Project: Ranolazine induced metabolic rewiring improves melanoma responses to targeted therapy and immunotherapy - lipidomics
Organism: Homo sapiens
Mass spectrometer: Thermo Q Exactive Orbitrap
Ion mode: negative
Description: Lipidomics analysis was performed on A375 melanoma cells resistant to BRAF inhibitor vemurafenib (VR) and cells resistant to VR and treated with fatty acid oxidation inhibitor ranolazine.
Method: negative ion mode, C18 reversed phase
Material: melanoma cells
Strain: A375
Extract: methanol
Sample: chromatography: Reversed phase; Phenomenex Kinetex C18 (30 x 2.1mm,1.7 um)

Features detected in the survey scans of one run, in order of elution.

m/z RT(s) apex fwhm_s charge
432.8071 14 1.2e6 5 -
434.7864 14 1.2e6 4 -
466.7213 14 1.1e6 4 -
458.8490 14 1.1e6 4 -
598.8117 14 1.1e6 5 -
350.8035 14 1.1e6 5 -
574.7665 14 1.0e6 4 -
376.8457 14 1.0e6 4 -
540.8525 14 1.0e6 6 -
176.9273 14 1.0e6 6 -
400.8901 14 9.9e5 6 -
516.7894 14 9.9e5 4 -
236.8836 14 9.1e5 5 -
432.7893 14 8.8e5 5 -
570.7720 14 8.7e5 4 -
492.7451 14 8.3e5 4 -
376.8098 14 7.4e5 6 -
296.8395 14 7.3e5 4 -
488.7690 14 7.2e5 4 -
550.6389 14 6.8e5 5 -
430.8103 14 6.6e5 4 -
514.7268 14 6.5e5 7 -
514.7922 14 6.4e5 5 -
434.7683 14 6.2e5 6 -
436.7656 14 5.9e5 5 -
490.6826 14 5.7e5 5 -
378.8069 14 5.7e5 5 -
378.8248 14 5.7e5 5 -
432.7232 14 5.0e5 5 -
436.7829 14 4.8e5 5 -
362.9821 15 1.1e7 9 -
282.9580 15 1.0e7 7 1
338.9374 15 9.2e6 8 -
280.9788 15 8.1e6 9 1
444.9851 15 6.9e6 9 1
258.9134 15 6.4e6 8 -
340.9342 15 6.1e6 8 -
420.9408 15 5.7e6 7 -
178.9719 15 4.7e6 10 -
340.9168 15 4.6e6 7 -
